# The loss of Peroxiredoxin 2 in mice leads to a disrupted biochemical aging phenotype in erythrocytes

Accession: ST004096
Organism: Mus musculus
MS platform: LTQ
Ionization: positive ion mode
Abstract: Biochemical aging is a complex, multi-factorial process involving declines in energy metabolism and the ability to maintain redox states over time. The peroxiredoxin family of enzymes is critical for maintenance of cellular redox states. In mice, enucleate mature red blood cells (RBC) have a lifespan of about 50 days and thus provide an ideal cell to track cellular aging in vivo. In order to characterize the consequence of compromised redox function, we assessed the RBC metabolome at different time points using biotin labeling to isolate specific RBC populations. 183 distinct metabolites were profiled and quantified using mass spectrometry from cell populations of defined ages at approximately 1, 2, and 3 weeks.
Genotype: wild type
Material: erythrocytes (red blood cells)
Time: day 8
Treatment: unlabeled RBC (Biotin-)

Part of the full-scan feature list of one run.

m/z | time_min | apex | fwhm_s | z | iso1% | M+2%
231.1 | 5.59 | 1.6e4 | 4 | - | - | -
613.3 | 5.59 | 1.3e4 | 2 | - | - | -
794.2 | 5.59 | 4.1e4 | 2 | - | - | -
218.1 | 5.59 | 2.1e4 | 2 | - | - | -
134.1 | 5.59 | 1.1e4 | 5 | - | - | -
252.3 | 5.59 | 1.1e4 | 2 | - | - | -
694.6 | 5.60 | 9.1e4 | 3 | - | - | -
556.3 | 5.60 | 4.0e4 | 2 | - | - | -
706.6 | 5.60 | 2.4e4 | 5 | - | - | -
542.3 | 5.60 | 1.9e4 | 2 | - | - | -
678.9 | 5.61 | 1.5e4 | 2 | - | - | -
740.7 | 5.61 | 1.3e4 | 3 | - | - | -
762.4 | 5.61 | 2.1e4 | 2 | - | - | -
843.6 | 5.61 | 1.4e4 | 5 | - | - | -
337.9 | 5.62 | 2.1e4 | 2 | - | - | -
708.5 | 5.62 | 1.9e4 | 7 | - | - | -
490.2 | 5.62 | 1.3e4 | 2 | - | - | -
766.7 | 5.62 | 1.1e4 | 3 | - | - | -
723.5 | 5.63 | 7.9e4 | 3 | 1 | 57 | -
731.0 | 5.63 | 4.2e4 | 2 | - | - | -
714.8 | 5.63 | 3.6e4 | 3 | 1 | 56 | -
404.3 | 5.63 | 2.1e4 | 2 | - | - | -
767.6 | 5.63 | 1.8e4 | 2 | - | - | -
570.4 | 5.63 | 1.7e4 | 4 | - | - | -
497.8 | 5.63 | 7.0e4 | 3 | - | - | -
413.5 | 5.63 | 1.7e4 | 2 | - | - | -
891.3 | 5.64 | 4.1e4 | 2 | 1 | 74 | -
453.2 | 5.64 | 4.0e4 | 2 | - | - | -
526.3 | 5.64 | 2.6e4 | 2 | - | - | -
464.4 | 5.64 | 1.8e4 | 2 | - | - | -
487.6 | 5.64 | 1.6e4 | 2 | - | - | -
531.8 | 5.64 | 1.6e4 | 2 | - | - | -
894.3 | 5.64 | 1.5e4 | 2 | - | - | -
271.1 | 5.64 | 1.3e4 | 4 | - | - | -
541.3 | 5.64 | 1.3e4 | 2 | - | - | -
725.5 | 5.64 | 5.9e4 | 5 | 1 | 72 | -
482.4 | 5.64 | 2.5e4 | 3 | 1 | 47 | -
256.3 | 5.64 | 2.2e4 | 3 | - | - | -
259.5 | 5.64 | 1.3e4 | 2 | - | - | -
844.3 | 5.64 | 1.3e4 | 5 | - | - | -
754.9 | 5.65 | 6.3e4 | 3 | - | - | -
532.3 | 5.65 | 2.8e4 | 3 | - | - | -
477.3 | 5.65 | 1.7e4 | 4 | - | - | -
443.4 | 5.65 | 1.7e4 | 5 | - | - | -
792.3 | 5.66 | 7.5e4 | 2 | - | - | -
743.9 | 5.66 | 3.0e4 | 3 | - | - | -
798.0 | 5.66 | 1.1e4 | 3 | - | - | -
737.5 | 5.66 | 6.0e4 | 7 | 1 | 33 | -
731.5 | 5.66 | 6.0e4 | 6 | 1 | 65 | -
752.0 | 5.66 | 5.1e4 | 3 | - | - | -
692.3 | 5.66 | 5.0e4 | 4 | 1 | 46 | -
350.3 | 5.66 | 2.1e4 | 4 | - | - | -
740.9 | 5.66 | 1.2e4 | 3 | - | - | -
330.1 | 5.67 | 7.0e4 | 6 | - | - | -
331.1 | 5.67 | 3.1e4 | 2 | - | - | -
743.2 | 5.67 | 1.8e4 | 4 | - | - | -
280.1 | 5.67 | 1.8e4 | 6 | - | - | -
728.7 | 5.67 | 1.8e4 | 5 | - | - | -
247.1 | 5.67 | 1.6e4 | 4 | - | - | -
702.3 | 5.67 | 1.6e4 | 5 | - | - | -
366.4 | 5.67 | 1.1e4 | 6 | - | - | -
764.2 | 5.68 | 3.8e4 | 5 | - | - | -
837.4 | 5.68 | 3.5e4 | 5 | - | - | -
228.2 | 5.68 | 1.8e4 | 7 | - | - | -
289.3 | 5.68 | 1.6e4 | 2 | - | - | -
763.4 | 5.68 | 1.6e4 | 8 | - | - | -
262.2 | 5.68 | 1.3e4 | 3 | - | - | -
793.4 | 5.68 | 5.2e4 | 11 | - | - | -
282.3 | 5.68 | 4.1e4 | 3 | - | - | -
766.4 | 5.68 | 3.9e4 | 4 | - | - | -
810.1 | 5.68 | 3.1e4 | 3 | - | - | -
229.2 | 5.68 | 3.0e4 | 6 | - | - | -
299.2 | 5.68 | 2.5e4 | 4 | - | - | -
176.1 | 5.68 | 2.5e4 | 2 | - | - | -
450.2 | 5.68 | 2.4e4 | 3 | - | - | -
558.1 | 5.68 | 2.4e4 | 2 | 1 | 44 | -
509.7 | 5.68 | 2.3e4 | 2 | - | - | -
283.2 | 5.68 | 2.2e4 | 2 | - | - | -
213.0 | 5.68 | 2.1e4 | 4 | - | - | -
341.8 | 5.68 | 2.0e4 | 3 | - | - | -
388.3 | 5.68 | 1.9e4 | 4 | - | - | -
313.2 | 5.68 | 1.9e4 | 6 | - | - | -
300.2 | 5.68 | 1.9e4 | 3 | - | - | -
332.2 | 5.68 | 1.8e4 | 9 | - | - | -
496.2 | 5.68 | 1.6e4 | 4 | - | - | -
536.7 | 5.68 | 1.5e4 | 2 | - | - | -
466.2 | 5.68 | 1.4e4 | 3 | - | - | -
855.3 | 5.68 | 1.4e4 | 2 | - | - | -
504.2 | 5.68 | 1.3e4 | 6 | - | - | -
405.4 | 5.68 | 1.3e4 | 2 | - | - | -
530.3 | 5.68 | 1.2e4 | 3 | - | - | -
655.8 | 5.68 | 1.1e4 | 2 | - | - | -
356.2 | 5.69 | 7.0e4 | 6 | - | - | -
412.2 | 5.69 | 4.0e4 | 4 | - | - | -
814.4 | 5.69 | 3.3e4 | 6 | - | - | -
361.3 | 5.69 | 3.0e4 | 3 | - | - | -
338.3 | 5.69 | 2.5e4 | 3 | - | - | -
503.1 | 5.69 | 2.2e4 | 3 | - | - | -
348.1 | 5.69 | 2.0e4 | 4 | - | - | -
421.2 | 5.69 | 2.0e4 | 7 | - | - | -
508.4 | 5.69 | 1.8e4 | 4 | - | - | -
740.3 | 5.69 | 1.7e4 | 3 | - | - | -
678.6 | 5.69 | 1.5e4 | 5 | - | - | -
722.3 | 5.69 | 1.5e4 | 6 | - | - | -
178.2 | 5.69 | 1.5e4 | 6 | - | - | -
220.1 | 5.69 | 1.5e4 | 3 | - | - | -
118.2 | 5.69 | 1.3e4 | 5 | - | - | -
261.2 | 5.69 | 1.2e4 | 8 | - | - | -
772.7 | 5.70 | 3.9e4 | 3 | - | - | -
420.2 | 5.70 | 3.6e4 | 8 | - | - | -
174.2 | 5.70 | 3.4e4 | 5 | - | - | -
316.1 | 5.70 | 3.0e4 | 3 | - | - | -
363.3 | 5.70 | 2.9e4 | 3 | - | - | -
856.6 | 5.70 | 2.9e4 | 4 | 1 | 55 | -
365.3 | 5.70 | 2.6e4 | 3 | - | - | -
449.7 | 5.70 | 2.2e4 | 3 | - | - | -
749.3 | 5.70 | 1.7e4 | 4 | - | - | -
305.2 | 5.70 | 1.5e4 | 5 | - | - | -
499.8 | 5.70 | 1.5e4 | 3 | - | - | -
334.5 | 5.70 | 1.4e4 | 4 | - | - | -
618.4 | 5.70 | 1.2e4 | 3 | - | - | -
871.5 | 5.70 | 1.1e4 | 4 | - | - | -
418.4 | 5.70 | 8.6e4 | 3 | - | - | -
426.1 | 5.70 | 6.8e4 | 4 | - | - | -
826.7 | 5.70 | 6.3e4 | 3 | - | - | -
433.3 | 5.70 | 5.8e4 | 2 | - | - | -
431.3 | 5.70 | 5.5e4 | 2 | 1 | 45 | -
805.8 | 5.70 | 5.1e4 | 3 | - | - | -
427.3 | 5.70 | 4.8e4 | 2 | - | - | -
409.3 | 5.70 | 3.7e4 | 14 | - | - | -
434.3 | 5.70 | 3.7e4 | 5 | - | - | -
825.5 | 5.70 | 3.6e4 | 3 | - | - | -
773.5 | 5.70 | 3.3e4 | 5 | - | - | -
246.1 | 5.70 | 3.1e4 | 8 | - | - | -
435.2 | 5.70 | 3.1e4 | 8 | - | - | -
855.7 | 5.70 | 3.1e4 | 3 | - | - | -
428.2 | 5.70 | 2.9e4 | 3 | - | - | -
447.3 | 5.70 | 2.9e4 | 5 | 1 | 46 | -
429.3 | 5.70 | 2.6e4 | 2 | - | - | -
424.2 | 5.70 | 2.6e4 | 3 | - | - | -
822.6 | 5.70 | 2.5e4 | 2 | 1 | 57 | -
335.3 | 5.70 | 2.4e4 | 5 | - | - | -
377.4 | 5.70 | 2.2e4 | 8 | - | - | -
416.6 | 5.70 | 2.2e4 | 3 | - | - | -
340.3 | 5.70 | 2.0e4 | 7 | - | - | -
463.4 | 5.70 | 2.0e4 | 4 | - | - | -
400.4 | 5.70 | 2.0e4 | 5 | - | - | -
713.7 | 5.70 | 1.8e4 | 3 | - | - | -
519.3 | 5.70 | 1.8e4 | 2 | - | - | -
776.2 | 5.70 | 1.8e4 | 3 | - | - | -
374.3 | 5.70 | 1.7e4 | 4 | - | - | -
342.3 | 5.70 | 1.7e4 | 6 | - | - | -
508.2 | 5.70 | 1.6e4 | 3 | - | - | -
285.3 | 5.70 | 1.6e4 | 3 | - | - | -
527.3 | 5.70 | 1.6e4 | 3 | - | - | -
287.2 | 5.70 | 1.5e4 | 3 | - | - | -
561.5 | 5.70 | 1.5e4 | 5 | - | - | -
352.4 | 5.70 | 1.3e4 | 8 | - | - | -
267.3 | 5.70 | 1.2e4 | 10 | - | - | -
873.4 | 5.70 | 1.2e4 | 11 | - | - | -
358.2 | 5.70 | 1.2e4 | 6 | - | - | -
487.5 | 5.70 | 1.2e4 | 3 | - | - | -
465.4 | 5.70 | 1.1e4 | 2 | - | - | -
446.5 | 5.70 | 1.1e4 | 4 | - | - | -
453.2 | 5.71 | 8.5e4 | 2 | - | - | -
733.9 | 5.71 | 6.3e4 | 2 | - | - | -
454.1 | 5.71 | 5.2e4 | 7 | - | - | -
890.3 | 5.71 | 3.5e4 | 3 | 1 | 65 | -
346.2 | 5.71 | 3.3e4 | 3 | - | - | -
754.4 | 5.71 | 3.1e4 | 3 | - | - | -
337.2 | 5.71 | 2.8e4 | 5 | - | - | -
925.5 | 5.71 | 2.7e4 | 4 | - | - | -
854.2 | 5.71 | 2.3e4 | 3 | - | - | -
347.2 | 5.71 | 2.3e4 | 4 | - | - | -
721.5 | 5.71 | 2.2e4 | 6 | - | - | -
218.1 | 5.71 | 2.0e4 | 7 | - | - | -
339.3 | 5.71 | 2.0e4 | 5 | - | - | -
664.5 | 5.71 | 1.7e4 | 2 | - | - | -
829.4 | 5.71 | 1.7e4 | 6 | - | - | -
405.2 | 5.71 | 1.6e4 | 4 | - | - | -
622.2 | 5.71 | 1.6e4 | 4 | - | - | -
903.9 | 5.71 | 1.3e4 | 4 | - | - | -
381.3 | 5.71 | 1.2e4 | 6 | - | - | -
494.3 | 5.71 | 1.2e4 | 4 | - | - | -
811.7 | 5.72 | 7.4e4 | 6 | 1 | 75 | -
458.2 | 5.72 | 6.4e4 | 2 | - | - | -
832.3 | 5.72 | 6.0e4 | 6 | 1 | 83 | -
763.5 | 5.72 | 4.9e4 | 10 | - | - | -
482.1 | 5.72 | 4.6e4 | 2 | 1 | 47 | -
384.3 | 5.72 | 4.0e4 | 4 | - | - | -
492.2 | 5.72 | 4.0e4 | 4 | - | - | -
435.5 | 5.72 | 3.9e4 | 4 | - | - | -
890.0 | 5.72 | 3.3e4 | 4 | 1 | 69 | -
402.5 | 5.72 | 3.0e4 | 2 | - | - | -
533.5 | 5.72 | 2.4e4 | 3 | - | - | -
771.8 | 5.72 | 2.3e4 | 2 | - | - | -
775.4 | 5.72 | 2.2e4 | 3 | - | - | -
351.3 | 5.72 | 2.1e4 | 3 | - | - | -
301.2 | 5.72 | 1.9e4 | 4 | - | - | -
920.6 | 5.72 | 1.9e4 | 2 | - | - | -
606.4 | 5.72 | 1.5e4 | 6 | - | - | -
876.1 | 5.72 | 1.5e4 | 2 | - | - | -
225.2 | 5.72 | 1.5e4 | 2 | - | - | -
663.4 | 5.72 | 1.5e4 | 4 | - | - | -
828.9 | 5.72 | 1.5e4 | 4 | - | - | -
903.6 | 5.72 | 1.3e4 | 4 | - | - | -
586.5 | 5.72 | 1.2e4 | 2 | - | - | -
648.4 | 5.72 | 1.2e4 | 6 | - | - | -
658.4 | 5.72 | 1.1e4 | 3 | - | - | -
460.2 | 5.72 | 1.1e4 | 5 | - | - | -
801.8 | 5.72 | 5.8e4 | 4 | 1 | 64 | -
307.1 | 5.72 | 4.7e4 | 7 | - | - | -
813.4 | 5.72 | 3.7e4 | 5 | - | - | -
798.4 | 5.72 | 3.3e4 | 3 | 1 | 68 | -
850.6 | 5.72 | 3.0e4 | 4 | - | - | -
442.4 | 5.72 | 2.7e4 | 4 | - | - | -
406.4 | 5.72 | 2.6e4 | 6 | - | - | -
345.4 | 5.72 | 2.4e4 | 4 | - | - | -
425.3 | 5.72 | 2.3e4 | 6 | - | - | -
854.9 | 5.72 | 2.1e4 | 2 | - | - | -
771.5 | 5.72 | 2.0e4 | 5 | - | - | -
628.3 | 5.72 | 1.8e4 | 3 | 1 | 45 | -
848.5 | 5.72 | 1.7e4 | 5 | - | - | -
822.3 | 5.72 | 1.6e4 | 2 | - | - | -
478.3 | 5.72 | 1.4e4 | 2 | - | - | -
882.5 | 5.72 | 1.3e4 | 3 | - | - | -
523.3 | 5.72 | 1.1e4 | 6 | - | - | -
385.3 | 5.73 | 3.5e4 | 11 | - | - | -
846.6 | 5.73 | 2.5e4 | 6 | - | - | -
774.2 | 5.73 | 2.2e4 | 4 | - | - | -
310.3 | 5.73 | 2.2e4 | 3 | - | - | -
690.2 | 5.73 | 1.7e4 | 4 | - | - | -
751.4 | 5.73 | 1.5e4 | 4 | - | - | -
912.2 | 5.73 | 1.4e4 | 3 | - | - | -
380.2 | 5.73 | 1.3e4 | 5 | - | - | -
584.4 | 5.73 | 1.3e4 | 6 | - | - | -
404.3 | 5.73 | 1.3e4 | 5 | - | - | -
524.4 | 5.74 | 5.6e4 | 2 | 1 | 44 | -
160.3 | 5.74 | 2.8e4 | 5 | - | - | -
546.4 | 5.74 | 2.6e4 | 2 | - | - | -
540.4 | 5.74 | 2.3e4 | 5 | - | - | -
416.1 | 5.74 | 1.8e4 | 2 | - | - | -
437.1 | 5.74 | 1.6e4 | 5 | - | - | -
849.7 | 5.74 | 1.6e4 | 6 | - | - | -
821.4 | 5.74 | 1.5e4 | 3 | - | - | -
724.8 | 5.74 | 1.4e4 | 3 | - | - | -
577.5 | 5.74 | 1.1e4 | 4 | - | - | -
399.1 | 5.74 | 6.4e4 | 2 | 1 | 21 | -
547.4 | 5.74 | 6.0e4 | 2 | - | - | -
501.5 | 5.74 | 2.8e4 | 6 | - | - | -
838.7 | 5.74 | 2.5e4 | 4 | - | - | -
545.3 | 5.74 | 1.6e4 | 2 | - | - | -
750.3 | 5.74 | 1.6e4 | 4 | - | - | -
430.3 | 5.74 | 1.1e4 | 11 | - | - | -
501.8 | 5.75 | 2.8e4 | 4 | - | - | -
496.5 | 5.75 | 2.6e4 | 2 | - | - | -
327.3 | 5.75 | 2.3e4 | 4 | - | - | -
318.2 | 5.75 | 1.8e4 | 6 | - | - | -
312.3 | 5.75 | 1.4e4 | 10 | - | - | -
309.2 | 5.75 | 1.2e4 | 10 | - | - | -
817.5 | 5.76 | 3.6e4 | 7 | - | - | -
452.3 | 5.76 | 2.8e4 | 2 | - | - | -
368.3 | 5.76 | 2.6e4 | 8 | - | - | -
831.4 | 5.76 | 2.2e4 | 5 | - | - | -
449.4 | 5.76 | 1.5e4 | 5 | - | - | -
265.2 | 5.76 | 1.3e4 | 5 | - | - | -
568.3 | 5.76 | 1.2e4 | 5 | - | - | -
818.4 | 5.76 | 6.2e4 | 9 | - | - | -
842.5 | 5.76 | 2.6e4 | 6 | 1 | 57 | -
322.2 | 5.76 | 2.6e4 | 2 | - | - | -
772.1 | 5.76 | 1.8e4 | 4 | - | - | -
858.4 | 5.76 | 1.6e4 | 1 | - | - | -
289.5 | 5.76 | 1.5e4 | 4 | - | - | -
237.2 | 5.76 | 1.3e4 | 16 | - | - | -
334.3 | 5.76 | 1.2e4 | 4 | - | - | -
450.4 | 5.76 | 1.2e4 | 2 | - | - | -
510.1 | 5.76 | 1.2e4 | 3 | - | - | -
343.4 | 5.77 | 3.4e4 | 4 | - | - | -
320.2 | 5.77 | 2.7e4 | 3 | - | - | -
364.2 | 5.77 | 2.6e4 | 3 | - | - | -
850.3 | 5.77 | 2.2e4 | 4 | - | - | -
232.1 | 5.77 | 2.1e4 | 2 | - | - | -
159.2 | 5.77 | 2.1e4 | 15 | - | - | -
215.2 | 5.77 | 1.8e4 | 11 | - | - | -
194.1 | 5.77 | 1.7e4 | 3 | - | - | -
288.2 | 5.77 | 1.2e4 | 5 | - | - | -
842.1 | 5.78 | 4.6e4 | 3 | 1 | 33 | -
445.3 | 5.78 | 3.6e4 | 5 | - | - | -
369.4 | 5.78 | 3.1e4 | 8 | - | - | -
845.1 | 5.78 | 2.4e4 | 2 | - | - | -
780.3 | 5.78 | 2.4e4 | 3 | - | - | -
481.3 | 5.78 | 1.9e4 | 4 | - | - | -
496.2 | 5.78 | 1.8e4 | 5 | - | - | -
366.1 | 5.78 | 1.6e4 | 4 | - | - | -
269.3 | 5.78 | 1.6e4 | 10 | - | - | -
800.9 | 5.78 | 3.4e4 | 2 | - | - | -
386.2 | 5.78 | 3.0e4 | 5 | - | - | -
859.6 | 5.78 | 2.3e4 | 4 | - | - | -
242.2 | 5.78 | 1.6e4 | 9 | - | - | -
563.6 | 5.78 | 1.3e4 | 3 | - | - | -
754.2 | 5.78 | 1.1e4 | 3 | - | - | -
840.1 | 5.79 | 7.7e4 | 2 | 1 | 42 | -
344.1 | 5.79 | 6.1e4 | 4 | - | - | -
824.5 | 5.79 | 4.2e4 | 2 | - | - | -
349.3 | 5.79 | 2.4e4 | 4 | - | - | -
789.6 | 5.79 | 1.9e4 | 5 | - | - | -
163.1 | 5.79 | 1.9e4 | 11 | - | - | -
304.2 | 5.79 | 1.6e4 | 11 | - | - | -
336.4 | 5.80 | 2.9e4 | 8 | - | - | -
542.3 | 5.80 | 2.0e4 | 3 | - | - | -
872.5 | 5.80 | 2.0e4 | 3 | - | - | -
193.1 | 5.80 | 1.9e4 | 7 | - | - | -
863.5 | 5.80 | 1.5e4 | 2 | 1 | 74 | -
227.1 | 5.80 | 1.5e4 | 9 | - | - | -
566.3 | 5.80 | 1.2e4 | 2 | - | - | -
525.9 | 5.80 | 6.9e4 | 2 | 1 | 36 | -
467.2 | 5.80 | 5.7e4 | 3 | 1 | 40 | -
819.5 | 5.80 | 2.9e4 | 9 | - | - | -
608.5 | 5.80 | 1.3e4 | 2 | - | - | -
871.0 | 5.81 | 4.6e4 | 3 | 1 | 82 | -
184.2 | 5.81 | 3.5e4 | 21 | - | - | -
585.4 | 5.81 | 2.8e4 | 2 | - | - | -
345.2 | 5.81 | 1.9e4 | 6 | - | - | -
233.3 | 5.81 | 1.4e4 | 7 | - | - | -
868.6 | 5.82 | 8.8e4 | 5 | 1 | 67 | -
717.6 | 5.82 | 3.0e4 | 6 | - | - | -
362.1 | 5.82 | 3.0e4 | 7 | - | - | -
179.2 | 5.82 | 2.5e4 | 13 | - | - | -
860.5 | 5.82 | 2.1e4 | 4 | - | - | -
532.3 | 5.82 | 1.8e4 | 3 | - | - | -
587.0 | 5.82 | 1.7e4 | 3 | - | - | -
822.7 | 5.82 | 1.7e4 | 4 | - | - | -
567.0 | 5.82 | 1.4e4 | 3 | - | - | -
248.1 | 5.82 | 1.3e4 | 2 | - | - | -
883.7 | 5.82 | 1.3e4 | 9 | - | - | -
826.7 | 5.82 | 7.2e4 | 2 | 1 | 47 | -
433.4 | 5.82 | 5.5e4 | 2 | - | - | -
839.7 | 5.82 | 4.7e4 | 2 | 1 | 83 | -
820.5 | 5.82 | 3.5e4 | 3 | - | - | -
838.4 | 5.82 | 3.3e4 | 7 | - | - | -
739.6 | 5.82 | 3.3e4 | 4 | - | - | -
456.1 | 5.82 | 3.3e4 | 8 | - | - | -
207.1 | 5.82 | 3.1e4 | 11 | - | - | -
853.5 | 5.82 | 3.0e4 | 4 | 1 | 44 | -
824.9 | 5.82 | 2.9e4 | 2 | - | - | -
429.3 | 5.82 | 2.4e4 | 3 | - | - | -
851.3 | 5.82 | 2.2e4 | 4 | - | - | -
862.4 | 5.82 | 2.1e4 | 7 | - | - | -
251.2 | 5.82 | 1.8e4 | 8 | - | - | -
754.5 | 5.82 | 1.8e4 | 3 | 1 | 68 | -
587.4 | 5.82 | 1.6e4 | 4 | - | - | -
348.3 | 5.82 | 1.6e4 | 6 | - | - | -
673.4 | 5.82 | 1.5e4 | 5 | - | - | -
281.2 | 5.82 | 1.4e4 | 5 | - | - | -
779.9 | 5.82 | 1.4e4 | 2 | - | - | -
118.2 | 5.82 | 1.3e4 | 3 | - | - | -
604.4 | 5.83 | 2.4e4 | 3 | - | - | -
403.3 | 5.83 | 2.0e4 | 4 | - | - | -
844.0 | 5.83 | 1.9e4 | 2 | - | - | -
856.6 | 5.83 | 1.7e4 | 2 | - | - | -
122.2 | 5.83 | 1.2e4 | 7 | - | - | -
138.2 | 5.83 | 1.2e4 | 5 | - | - | -
100.2 | 5.84 | 2.7e4 | 13 | - | - | -
733.7 | 5.84 | 2.3e4 | 4 | - | - | -
298.3 | 5.84 | 2.2e4 | 3 | - | - | -
807.7 | 5.84 | 2.1e4 | 3 | - | - | -
888.9 | 5.84 | 1.9e4 | 4 | 1 | 84 | -
478.2 | 5.84 | 1.9e4 | 3 | - | - | -
686.4 | 5.84 | 1.9e4 | 2 | - | - | -
219.2 | 5.84 | 1.6e4 | 7 | - | - | -
220.1 | 5.84 | 1.5e4 | 10 | - | - | -
876.4 | 5.84 | 1.3e4 | 2 | - | - | -
846.3 | 5.84 | 1.3e4 | 8 | - | - | -
469.4 | 5.84 | 1.2e4 | 4 | - | - | -
141.2 | 5.84 | 1.1e4 | 15 | - | - | -
375.3 | 5.84 | 6.1e4 | 2 | 1 | 29 | -
503.7 | 5.84 | 2.9e4 | 2 | - | - | -
672.3 | 5.84 | 2.6e4 | 4 | - | - | -
416.2 | 5.84 | 2.5e4 | 3 | - | - | -
295.2 | 5.84 | 2.4e4 | 10 | - | - | -
721.4 | 5.84 | 1.8e4 | 2 | - | - | -
855.6 | 5.84 | 1.8e4 | 6 | - | - | -
479.0 | 5.84 | 1.7e4 | 5 | - | - | -
819.9 | 5.84 | 1.7e4 | 2 | - | - | -
537.3 | 5.84 | 1.6e4 | 5 | - | - | -
608.1 | 5.84 | 1.4e4 | 2 | - | - | -
214.2 | 5.84 | 1.4e4 | 8 | - | - | -
902.4 | 5.84 | 1.3e4 | 5 | - | - | -
437.5 | 5.84 | 1.2e4 | 3 | - | - | -
897.4 | 5.85 | 6.5e4 | 2 | - | - | -
785.6 | 5.85 | 3.2e4 | 6 | - | - | -
374.1 | 5.85 | 3.0e4 | 2 | - | - | -
900.1 | 5.85 | 2.7e4 | 5 | - | - | -
837.8 | 5.85 | 2.5e4 | 8 | - | - | -
598.4 | 5.85 | 2.1e4 | 2 | - | - | -
268.2 | 5.85 | 2.1e4 | 5 | - | - | -
586.5 | 5.85 | 1.6e4 | 2 | - | - | -
600.4 | 5.85 | 1.6e4 | 7 | - | - | -
236.1 | 5.85 | 1.5e4 | 3 | - | - | -
253.2 | 5.85 | 1.5e4 | 13 | - | - | -
